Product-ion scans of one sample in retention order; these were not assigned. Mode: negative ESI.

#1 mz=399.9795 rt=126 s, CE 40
203.0870; 999 / 202.0788; 912 / 201.0717; 294 / 59.0140; 107 / 235.9736; 66 / 202.1030; 42 / 202.0551; 27

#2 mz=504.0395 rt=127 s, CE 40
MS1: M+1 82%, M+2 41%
203.0869; 999 / 202.0788; 984 / 201.0719; 289 / 280.0124; 44 / 116.9290; 29 / 165.9118; 23 / 119.0166; 23 / 166.0461; 21 / 286.0005; 21

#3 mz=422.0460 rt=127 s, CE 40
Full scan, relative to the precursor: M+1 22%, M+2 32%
203.0869; 999 / 202.0788; 894 / 201.0716; 376 / 274.9761; 327 / 119.9057; 300 / 165.9110; 278 / 256.9663; 220 / 210.9598; 180 / 121.9218; 156 / 94.9106; 40 / 164.9039; 36 / 280.0111; 35 / 422.0431; 30 / 164.0719; 30 / 109.8978; 27 / 219.0813; 27 / 202.9766; 24 / 118.9082; 24

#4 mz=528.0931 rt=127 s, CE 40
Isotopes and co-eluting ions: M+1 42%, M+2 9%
203.0871; 999 / 202.0788; 902 / 201.0713; 340 / 404.0790; 92 / 85.9448; 82 / 164.0717; 56 / 299.0218; 54 / 189.9558; 35 / 386.0692; 30 / 446.0899; 27 / 203.7917; 23 / 202.0559; 23 / 266.0121; 21 / 211.8417; 21

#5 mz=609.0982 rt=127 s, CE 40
203.0869; 999 / 202.0788; 901 / 201.0715; 354 / 164.0722; 59 / 404.0795; 47 / 219.0810; 38 / 386.0682; 25 / 423.0417; 23 / 72.0091; 22 / 203.0517; 22

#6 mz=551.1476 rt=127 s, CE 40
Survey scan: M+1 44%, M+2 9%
203.0865; 999 / 202.0788; 971 / 404.0791; 366 / 85.9446; 335 / 201.0716; 309 / 164.0713; 213 / 386.0672; 207 / 249.0084; 160 / 72.0091; 139 / 147.0455; 125 / 266.0103; 117 / 551.1507; 101 / 294.0051; 92 / 312.0170; 74 / 156.9457; 62 / 110.9400; 55 / 223.0060; 48 / 250.0150; 44

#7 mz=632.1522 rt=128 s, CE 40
203.0870; 999 / 202.0788; 980 / 201.0721; 332 / 404.0784; 164 / 85.9448; 134 / 551.1491; 131 / 164.0722; 129 / 386.0697; 81 / 249.0083; 64 / 446.0900; 53 / 72.0092; 49 / 266.0091; 48 / 295.0119; 45 / 156.9462; 37 / 147.0448; 30 / 219.0806; 29 / 165.0756; 28 / 267.8887; 24

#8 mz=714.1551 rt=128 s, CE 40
203.0870; 999 / 202.0788; 963 / 201.0718; 301 / 164.0714; 121 / 404.0802; 79 / 551.1517; 61 / 446.0900; 48 / 386.0724; 45 / 85.9448; 40 / 72.0092; 37 / 202.9777; 37 / 351.1317; 36 / 147.0459; 32 / 202.0564; 25 / 249.0092; 25 / 608.3117; 22 / 481.0547; 21

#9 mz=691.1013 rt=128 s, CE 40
203.0870; 999 / 202.0788; 984 / 201.0716; 358 / 164.0725; 48 / 203.0516; 29 / 444.5213; 25 / 116.9286; 24 / 106.9906; 22 / 119.1239; 20

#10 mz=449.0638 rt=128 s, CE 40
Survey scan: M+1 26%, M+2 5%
203.0871; 999 / 202.0788; 961 / 61.9884; 442 / 201.0713; 347 / 301.9950; 157 / 108.9341; 135 / 283.9858; 85 / 90.9239; 72 / 91.9318; 45 / 138.9324; 39 / 449.0616; 33 / 164.0720; 31 / 240.0103; 23 / 429.7393; 23 / 442.2966; 22 / 335.7682; 21

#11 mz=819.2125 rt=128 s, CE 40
203.0869; 999 / 202.0788; 921 / 201.0714; 344 / 551.1468; 130 / 164.0722; 122 / 351.1338; 57 / 404.0786; 54 / 85.9451; 49 / 147.0462; 46 / 386.0713; 40 / 352.1381; 35 / 72.0093; 33 / 201.9922; 29 / 203.0516; 23 / 249.0080; 23 / 111.0362; 22 / 393.8203; 21 / 412.0733; 21

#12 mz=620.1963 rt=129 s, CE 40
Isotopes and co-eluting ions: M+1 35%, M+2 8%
203.0869; 999 / 202.0788; 934 / 201.0714; 370 / 164.0716; 370 / 351.1330; 179 / 147.0452; 155 / 72.0093; 39 / 202.9756; 27 / 303.0563; 24 / 219.0811; 22

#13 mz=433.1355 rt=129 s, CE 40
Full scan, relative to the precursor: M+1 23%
203.0868; 999 / 202.0788; 935 / 164.0718; 614 / 201.0714; 363 / 351.1326; 211 / 147.0454; 189 / 72.0091; 95 / 246.0759; 63 / 202.9782; 30 / 145.0753; 24 / 202.0408; 24 / 202.8639; 23 / 363.7333; 22 / 274.9348; 21 / 274.8953; 21

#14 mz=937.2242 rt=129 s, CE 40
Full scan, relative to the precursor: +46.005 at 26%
203.0870; 999 / 202.0788; 937 / 201.0712; 387 / 551.1501; 75 / 164.0717; 38 / 72.0094; 35 / 552.1517; 33 / 387.0711; 30 / 85.9448; 28 / 201.9906; 22

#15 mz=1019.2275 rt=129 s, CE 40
203.0872; 999 / 202.0788; 974 / 201.0711; 375 / 202.1028; 42 / 551.1476; 42 / 164.0725; 42 / 404.0809; 32 / 249.0067; 32 / 219.0831; 31 / 734.7084; 25 / 192.0766; 24 / 386.0674; 24 / 317.9385; 23 / 85.9450; 22

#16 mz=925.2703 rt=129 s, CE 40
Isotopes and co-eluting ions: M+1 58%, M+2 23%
203.0871; 999 / 202.0788; 937 / 201.0717; 375 / 551.1498; 90 / 164.0717; 66 / 147.0456; 40 / 351.1333; 36 / 202.9779; 35 / 550.3909; 27 / 836.4008; 23 / 85.9448; 22 / 272.0743; 22 / 66.0316; 21

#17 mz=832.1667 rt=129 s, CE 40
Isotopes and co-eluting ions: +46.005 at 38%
202.0788; 999 / 203.0870; 981 / 201.0717; 425 / 404.0792; 30 / 219.0820; 29 / 85.9450; 23 / 147.0450; 22 / 622.4001; 21 / 551.4177; 21 / 312.0423; 21

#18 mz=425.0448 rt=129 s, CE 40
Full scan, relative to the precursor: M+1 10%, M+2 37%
203.0868; 999 / 202.0788; 922 / 201.0715; 362 / 121.9025; 102 / 167.9087; 76 / 259.9658; 68 / 123.9184; 43 / 276.9745; 43 / 277.9771; 42 / 258.9647; 41 / 122.9012; 35 / 213.9590; 34 / 215.9753; 20 / 96.9069; 20

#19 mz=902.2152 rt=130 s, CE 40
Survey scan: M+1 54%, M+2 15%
203.0872; 999 / 202.0788; 913 / 201.0716; 349 / 164.0718; 115 / 351.1328; 54 / 147.0456; 50 / 203.0527; 27 / 85.9445; 24 / 719.1414; 24 / 250.0170; 23

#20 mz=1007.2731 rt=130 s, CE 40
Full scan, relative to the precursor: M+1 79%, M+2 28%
203.0869; 999 / 202.0788; 896 / 201.0713; 358 / 164.0715; 91 / 551.1473; 40 / 147.0455; 39 / 202.9770; 39 / 351.1320; 33 / 281.2599; 23 / 256.9266; 22 / 346.3659; 22 / 201.0242; 21

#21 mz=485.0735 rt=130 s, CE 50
203.0873; 999 / 202.0788; 964 / 201.0714; 328 / 202.9782; 46 / 53.9457; 22 / 202.0534; 21

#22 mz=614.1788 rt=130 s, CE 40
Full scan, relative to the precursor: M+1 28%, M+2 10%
203.0871; 999 / 202.0788; 954 / 201.0716; 360 / 427.1203; 105 / 164.0722; 88 / 532.1784; 64 / 147.0457; 42 / 202.9788; 34 / 202.0574; 22

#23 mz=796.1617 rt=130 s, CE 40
203.0869; 999 / 202.0788; 939 / 201.0711; 318 / 164.0712; 107 / 446.0904; 41 / 147.0462; 39 / 246.0748; 26 / 59.0145; 21 / 540.6432; 21 / 788.9296; 21

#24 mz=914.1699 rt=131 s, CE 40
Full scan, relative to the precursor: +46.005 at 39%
203.0869; 999 / 202.0788; 942 / 201.0716; 319 / 202.9789; 33 / 203.0525; 23 / 219.0822; 21 / 203.0302; 20

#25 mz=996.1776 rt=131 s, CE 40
203.0866; 999 / 202.0788; 897 / 201.0714; 313 / 446.0866; 24

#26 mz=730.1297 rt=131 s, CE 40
203.0870; 999 / 202.0788; 941 / 201.0715; 335 / 203.0512; 26 / 716.9423; 24 / 202.9775; 24 / 219.0834; 23 / 61.9885; 22 / 118.9124; 21

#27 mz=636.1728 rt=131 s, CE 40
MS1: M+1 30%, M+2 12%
202.0788; 999 / 203.0869; 999 / 201.0714; 398 / 164.0726; 69 / 61.9886; 33 / 202.9790; 25 / 219.0827; 23 / 520.8992; 23 / 312.8578; 21 / 351.1299; 20

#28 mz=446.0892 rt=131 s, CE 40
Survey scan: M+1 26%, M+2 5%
203.0870; 999 / 202.0788; 927 / 201.0718; 316 / 61.9884; 91 / 219.0820; 30 / 202.9794; 29 / 203.0526; 22 / 405.2340; 22 / 164.8293; 21

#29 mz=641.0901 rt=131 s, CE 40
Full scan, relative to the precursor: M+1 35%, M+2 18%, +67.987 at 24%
203.0871; 999 / 202.0788; 983 / 201.0715; 305 / 202.9784; 24 / 204.8540; 20

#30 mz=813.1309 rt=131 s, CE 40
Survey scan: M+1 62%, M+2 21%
203.0870; 999 / 202.0788; 978 / 201.0713; 366 / 164.0721; 23 / 202.9787; 21

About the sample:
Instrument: Thermo Orbitrap Exploris 120
Preparation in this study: Cells extracted with cold 80% methanol, sonicated, dried under nitrogen and reconstituted. HILIC ( Atlantis Premier BEH Z-HILIC) on Orbitrap Exploris 120, negative ESI, m/z 70-1050, MS2 HCD.
Run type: pooled QC
Sample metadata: chromatography: HILIC; Atlantis Premier BEH Z-HILIC Column (2.1 × 100 mm, 1.7 μm); material: Colon
Dataset: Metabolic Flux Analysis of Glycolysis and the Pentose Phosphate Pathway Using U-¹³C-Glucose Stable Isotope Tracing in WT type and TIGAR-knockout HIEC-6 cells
